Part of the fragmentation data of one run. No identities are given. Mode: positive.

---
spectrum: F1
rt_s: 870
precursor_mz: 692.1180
x: [115.081, 197.185, 211.216, 291.231, 292.266, 351.231, 483.414, 546.219, 598.449, 623.897, 651.514, 663.202, 665.435, 690.481, 692.127]
relInt: [8, 9, 22, 8, 6, 6, 7, 5, 5, 6, 7, 6, 6, 7, 100]

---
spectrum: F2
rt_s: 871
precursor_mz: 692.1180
x: [81.029, 100.110, 195.881, 244.238, 268.147, 295.193, 308.250, 431.433, 480.980, 609.387, 623.995, 652.456, 667.546, 679.105, 692.123]
relInt: [5, 5, 6, 12, 6, 10, 5, 11, 10, 7, 6, 5, 8, 5, 100]

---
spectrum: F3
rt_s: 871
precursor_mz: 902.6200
x: [408.341, 548.672, 711.526, 717.545, 728.511, 745.580, 838.549, 870.851, 902.630]
relInt: [6, 12, 6, 10, 6, 6, 9, 6, 100]

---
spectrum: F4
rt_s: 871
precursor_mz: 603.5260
x: [219.121, 231.059, 341.745, 388.252, 401.919, 436.234, 538.698, 556.519]
relInt: [47, 41, 47, 51, 51, 41, 51, 100]

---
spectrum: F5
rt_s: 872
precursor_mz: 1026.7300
x: [592.266, 682.436, 683.427, 714.036, 716.470, 798.769, 958.941, 973.245]
relInt: [100, 50, 41, 41, 66, 41, 57, 41]

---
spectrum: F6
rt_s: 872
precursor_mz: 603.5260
x: [268.203, 301.105, 305.138, 308.223, 327.182, 407.253, 437.232, 460.358, 461.373, 483.294, 515.115, 541.481, 569.324, 595.244]
relInt: [56, 46, 46, 46, 77, 72, 42, 100, 46, 58, 77, 86, 58, 70]

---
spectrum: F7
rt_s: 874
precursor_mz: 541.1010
x: [86.098, 133.088, 133.102, 286.986, 311.297, 356.260, 402.188]
relInt: [57, 38, 40, 38, 47, 43, 100]

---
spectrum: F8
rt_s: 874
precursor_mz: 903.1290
x: [209.086, 505.838, 527.994, 535.258, 648.099, 648.950, 659.391, 679.382, 729.559, 857.847, 903.117]
relInt: [8, 4, 4, 4, 5, 5, 4, 4, 4, 4, 100]

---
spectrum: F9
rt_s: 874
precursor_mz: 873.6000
x: [440.110, 516.434, 602.428, 844.931, 845.646, 873.604]
relInt: [24, 24, 99, 84, 37, 100]

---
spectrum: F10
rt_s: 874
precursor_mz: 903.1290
x: [375.081, 623.498, 674.561, 692.465, 745.578, 810.799, 815.894, 825.054, 886.094, 903.127]
relInt: [3, 2, 2, 3, 4, 3, 3, 4, 2, 100]

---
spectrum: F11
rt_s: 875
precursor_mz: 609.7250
x: [277.106, 414.000, 520.145, 521.942, 609.728]
relInt: [11, 10, 11, 16, 100]

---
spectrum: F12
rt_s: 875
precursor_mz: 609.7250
x: [221.099, 330.751, 355.081, 439.035, 539.051, 582.352, 590.077, 593.383]
relInt: [53, 37, 39, 35, 32, 54, 100, 61]

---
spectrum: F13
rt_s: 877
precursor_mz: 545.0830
x: [373.180, 463.194, 500.340]
relInt: [24, 57, 100]

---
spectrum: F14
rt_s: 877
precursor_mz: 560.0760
x: [402.118, 462.332, 478.907, 544.016]
relInt: [37, 37, 100, 39]

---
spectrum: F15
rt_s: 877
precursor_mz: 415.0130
x: [73.045, 74.047, 86.101, 144.017, 167.116, 215.141, 222.215, 303.226, 318.071, 319.201, 326.967, 327.974, 344.185, 365.120, 399.010]
relInt: [5, 4, 6, 4, 4, 9, 8, 6, 4, 5, 100, 43, 6, 4, 5]

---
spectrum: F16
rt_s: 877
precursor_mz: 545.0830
x: [160.048, 183.091, 253.105, 305.221, 317.106, 426.288, 454.272, 471.188, 517.323, 541.294]
relInt: [53, 78, 50, 50, 67, 53, 67, 56, 100, 72]

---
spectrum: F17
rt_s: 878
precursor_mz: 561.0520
x: [89.060, 107.969, 109.105, 156.959, 262.250, 281.053, 335.018, 395.142, 533.257, 555.381]
relInt: [38, 35, 75, 51, 58, 51, 33, 47, 62, 100]

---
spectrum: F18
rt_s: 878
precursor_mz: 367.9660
x: [139.043, 198.950, 326.966, 327.964, 327.983]
relInt: [2, 3, 100, 16, 10]

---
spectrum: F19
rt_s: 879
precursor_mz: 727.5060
x: [262.179, 263.186, 276.198, 374.297, 387.239, 489.284, 517.402, 549.451, 590.454, 643.495, 670.619, 686.439, 692.485, 710.575, 727.514]
relInt: [15, 7, 5, 23, 5, 5, 8, 5, 4, 4, 5, 5, 4, 11, 100]

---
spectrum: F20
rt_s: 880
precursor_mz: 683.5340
x: [355.091, 430.099, 459.287, 521.921, 555.448, 582.942, 601.954, 638.380, 643.537, 666.576, 683.543]
relInt: [8, 4, 5, 4, 4, 5, 4, 5, 5, 4, 100]

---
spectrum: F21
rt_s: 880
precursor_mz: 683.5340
x: [221.090, 309.077, 341.013, 457.250, 470.052, 483.072, 495.445, 641.626, 683.526]
relInt: [10, 9, 10, 13, 16, 9, 9, 11, 100]

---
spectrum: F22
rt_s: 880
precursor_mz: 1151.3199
x: [446.126, 585.123, 762.463]
relInt: [100, 78, 83]

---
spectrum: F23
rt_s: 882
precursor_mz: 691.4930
x: [83.085, 111.116, 175.136, 255.225, 267.115, 302.928, 387.249, 397.222, 467.822, 495.178, 553.866, 603.393, 628.398, 691.496]
relInt: [16, 16, 13, 15, 13, 13, 16, 47, 35, 13, 16, 18, 26, 100]

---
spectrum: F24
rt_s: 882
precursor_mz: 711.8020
x: [173.150, 421.334, 526.406, 544.281, 545.459, 559.023, 573.348, 596.593, 655.263]
relInt: [42, 69, 44, 40, 54, 38, 100, 40, 94]

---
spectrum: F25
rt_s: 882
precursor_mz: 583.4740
x: [177.119, 305.164, 318.933, 371.228]
relInt: [51, 44, 100, 61]

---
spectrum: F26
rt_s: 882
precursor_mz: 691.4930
x: [229.154, 255.232, 255.276, 257.022, 277.147, 365.029, 375.324, 435.273, 554.849, 584.393, 604.331, 632.891, 664.547, 691.501]
relInt: [33, 16, 16, 16, 35, 36, 17, 24, 18, 16, 18, 18, 19, 100]

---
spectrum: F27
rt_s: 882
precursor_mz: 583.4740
x: [129.033, 133.078, 254.245, 282.317, 371.235, 438.201, 451.281, 501.326, 538.537, 554.407, 555.334, 583.472]
relInt: [36, 25, 30, 100, 29, 32, 39, 28, 68, 32, 38, 74]

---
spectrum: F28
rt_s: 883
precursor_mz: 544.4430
x: [203.036, 259.068, 301.315, 402.182, 416.116, 504.959]
relInt: [92, 83, 87, 100, 75, 83]

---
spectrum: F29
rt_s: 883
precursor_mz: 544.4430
x: [154.075, 206.143, 234.233, 266.181, 281.192, 281.206, 336.208, 500.084, 509.293, 526.485]
relInt: [16, 28, 27, 23, 100, 40, 18, 23, 18, 18]

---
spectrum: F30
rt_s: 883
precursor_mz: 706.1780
x: [97.069, 312.263, 421.032, 469.343, 615.402, 664.472, 706.177]
relInt: [23, 28, 23, 24, 23, 21, 100]

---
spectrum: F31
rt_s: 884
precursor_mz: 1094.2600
x: [559.513, 601.292, 894.266, 1074.539, 1094.256]
relInt: [73, 13, 13, 13, 100]

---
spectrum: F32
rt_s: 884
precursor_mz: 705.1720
x: [217.163, 281.204, 301.221, 343.019, 354.359, 384.302, 511.662, 545.445, 551.358, 607.397, 660.378, 664.519, 677.419]
relInt: [25, 25, 25, 37, 28, 28, 28, 25, 28, 100, 28, 30, 27]

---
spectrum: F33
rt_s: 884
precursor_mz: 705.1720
x: [107.968, 307.258, 367.149, 531.413, 563.381, 607.420, 622.947, 623.925, 642.509, 663.438]
relInt: [30, 38, 84, 31, 30, 39, 33, 100, 49, 38]

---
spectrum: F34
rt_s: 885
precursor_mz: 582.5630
x: [195.168, 223.053, 281.299, 282.273, 282.284, 282.337, 283.288, 299.288, 299.304, 300.310, 327.213, 351.219, 519.558, 537.538, 537.570, 538.526, 538.551, 542.488, 555.270, 555.349]
relInt: [9, 9, 100, 14, 14, 8, 9, 12, 93, 42, 9, 12, 11, 76, 16, 19, 8, 9, 20, 11]

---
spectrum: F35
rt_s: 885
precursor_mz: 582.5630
x: [281.302, 282.273, 282.284, 282.311, 283.279, 299.305, 331.705, 365.265, 500.269, 517.741, 526.265, 537.538, 538.539, 543.547, 555.315, 573.160]
relInt: [54, 15, 28, 8, 5, 100, 5, 8, 5, 8, 12, 57, 28, 6, 5, 5]

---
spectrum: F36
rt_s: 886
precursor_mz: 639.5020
x: [160.146, 283.261, 555.426, 561.453, 607.394, 639.510]
relInt: [7, 8, 6, 4, 5, 100]

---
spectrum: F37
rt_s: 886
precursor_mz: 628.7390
x: [89.064, 206.915, 230.082, 265.172, 328.314, 357.258, 416.258, 432.169, 435.869, 448.293, 473.745, 567.081, 610.574, 626.375, 628.733]
relInt: [73, 67, 87, 97, 100, 70, 60, 60, 60, 67, 63, 60, 80, 93, 80]

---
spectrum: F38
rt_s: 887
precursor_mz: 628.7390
x: [191.098, 273.133, 289.152, 392.007, 415.251, 416.256, 495.315, 565.089, 571.339, 580.414, 592.561, 617.390, 624.362]
relInt: [100, 44, 44, 65, 42, 58, 47, 42, 51, 79, 42, 47, 51]

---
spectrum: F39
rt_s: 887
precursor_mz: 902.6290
x: [216.150, 477.332, 483.188, 558.474, 588.527, 645.517, 667.422, 692.794, 745.604, 767.038, 781.904, 817.475, 839.976, 841.193, 902.628]
relInt: [6, 3, 3, 3, 5, 3, 3, 4, 6, 4, 4, 7, 7, 3, 100]

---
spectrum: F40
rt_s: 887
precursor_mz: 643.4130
x: [221.132, 263.088, 295.123, 459.286, 516.913, 519.228]
relInt: [68, 71, 100, 79, 64, 71]

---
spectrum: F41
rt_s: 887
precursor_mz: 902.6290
x: [151.087, 214.139, 508.959, 697.430, 851.100, 858.592, 879.596, 898.031]
relInt: [71, 100, 65, 90, 68, 58, 74, 61]

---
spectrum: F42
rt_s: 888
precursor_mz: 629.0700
x: [173.121, 280.140, 338.199, 415.199, 583.033, 589.453, 589.525, 611.192, 620.409]
relInt: [53, 62, 65, 76, 85, 100, 85, 53, 71]

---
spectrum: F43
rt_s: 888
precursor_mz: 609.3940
x: [388.684, 484.745, 525.073, 564.347, 609.403]
relInt: [4, 3, 3, 4, 100]

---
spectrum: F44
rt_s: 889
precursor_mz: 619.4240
x: [249.873, 283.271, 286.254, 376.684, 429.288, 464.449, 549.900, 592.167, 596.369, 608.854]
relInt: [26, 39, 25, 65, 29, 34, 26, 100, 25, 36]

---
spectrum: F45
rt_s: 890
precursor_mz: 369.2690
x: [95.044, 111.004, 123.045, 141.094, 147.063, 165.104, 179.067, 179.106, 207.103, 220.183, 221.119, 225.140, 233.122, 235.037, 267.017, 324.326, 327.961, 355.208, 369.273]
relInt: [70, 42, 53, 49, 51, 44, 56, 44, 56, 47, 47, 42, 65, 79, 63, 100, 47, 44, 47]

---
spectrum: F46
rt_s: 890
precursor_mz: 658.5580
x: [89.061, 133.067, 177.129, 189.044, 221.131, 269.135, 654.423]
relInt: [100, 51, 44, 44, 44, 49, 61]

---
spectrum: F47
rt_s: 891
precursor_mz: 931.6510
x: [275.119, 365.215, 434.049, 479.204, 578.531, 622.414, 771.215, 914.385, 931.662]
relInt: [12, 12, 15, 12, 14, 12, 16, 14, 100]

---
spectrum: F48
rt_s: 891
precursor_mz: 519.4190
x: [133.106, 223.059, 240.123, 264.094, 281.057, 496.429]
relInt: [76, 100, 84, 96, 96, 88]

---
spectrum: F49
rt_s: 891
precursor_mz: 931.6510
x: [276.977, 490.390, 497.123, 612.149, 615.461, 744.630, 768.317, 830.930, 902.900, 916.505, 931.651]
relInt: [5, 6, 7, 6, 5, 4, 6, 9, 10, 6, 100]

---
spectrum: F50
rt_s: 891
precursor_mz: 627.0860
x: [133.084, 239.085, 323.220, 380.756, 467.301, 582.444]
relInt: [36, 36, 92, 100, 38, 36]

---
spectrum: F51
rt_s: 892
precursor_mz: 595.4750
x: [147.062, 177.149, 197.072, 253.145, 259.138, 395.291, 440.091, 480.270, 495.804, 555.450]
relInt: [35, 41, 35, 63, 55, 39, 100, 51, 61, 69]

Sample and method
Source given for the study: cover crops
Preparation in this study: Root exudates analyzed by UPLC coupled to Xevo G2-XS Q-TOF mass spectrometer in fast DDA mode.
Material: root exudate
Data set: CoverCrop RootExudates LCMS/MS DDA
